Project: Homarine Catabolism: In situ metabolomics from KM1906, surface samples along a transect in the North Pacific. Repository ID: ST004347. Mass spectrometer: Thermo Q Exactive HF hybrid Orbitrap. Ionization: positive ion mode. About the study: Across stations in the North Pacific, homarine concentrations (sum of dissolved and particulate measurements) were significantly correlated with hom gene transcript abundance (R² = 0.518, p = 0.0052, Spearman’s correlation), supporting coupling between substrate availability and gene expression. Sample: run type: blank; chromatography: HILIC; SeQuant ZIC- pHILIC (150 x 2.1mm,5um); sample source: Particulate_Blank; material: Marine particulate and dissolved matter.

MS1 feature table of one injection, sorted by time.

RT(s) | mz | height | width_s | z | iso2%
330 | 193.159 | 2.5e4 | 7 | - | -
331 | 169.002 | 6.0e4 | 8 | - | -
331 | 200.968 | 3.5e4 | 15 | - | -
332 | 97.017 | 3.1e4 | 5 | - | -
333 | 84.064 | 5.4e4 | 434 | - | -
333 | 251.985 | 4.6e4 | 64 | - | -
333 | 106.053 | 4.5e4 | 42 | - | -
333 | 411.989 | 4.4e4 | 11 | - | -
334 | 81.045 | 1.3e5 | 449 | - | -
334 | 94.547 | 6.4e4 | 13 | - | -
334 | 357.968 | 4.4e4 | 16 | - | -
334 | 79.042 | 3.3e4 | 11 | - | -
334 | 195.081 | 5.6e4 | 63 | - | -
334 | 64.017 | 3.3e4 | 28 | - | -
335 | 324.217 | 3.9e4 | 10 | - | -
336 | 227.305 | 7.2e4 | 12 | - | -
336 | 78.035 | 6.7e4 | 18 | - | -
336 | 141.197 | 4.0e4 | 12 | - | -
337 | 424.264 | 1.0e5 | 150 | - | -
337 | 357.099 | 6.1e4 | 98 | - | -
337 | 215.088 | 5.6e4 | 18 | - | -
337 | 318.112 | 4.1e4 | 7 | - | -
338 | 140.639 | 1.1e5 | 17 | - | -
338 | 227.212 | 5.0e4 | 109 | - | -
339 | 141.510 | 9.6e4 | 24 | - | -
339 | 708.512 | 7.4e4 | 14 | - | -
339 | 396.917 | 4.7e4 | 60 | - | -
339 | 214.984 | 4.3e4 | 82 | - | -
340 | 91.030 | 1.1e5 | 397 | - | -
340 | 230.140 | 8.6e4 | 423 | - | -
340 | 99.056 | 5.1e4 | 12 | - | -
340 | 195.088 | 3.6e4 | 5 | - | -
341 | 343.154 | 7.4e4 | 32 | - | -
341 | 96.077 | 6.5e4 | 21 | - | -
341 | 171.084 | 5.4e4 | 31 | - | -
341 | 178.123 | 5.3e4 | 17 | - | -
341 | 104.037 | 4.4e4 | 6 | - | -
341 | 95.070 | 3.5e4 | 12 | - | -
342 | 139.988 | 1.4e5 | 108 | - | -
342 | 119.061 | 1.2e5 | 17 | - | -
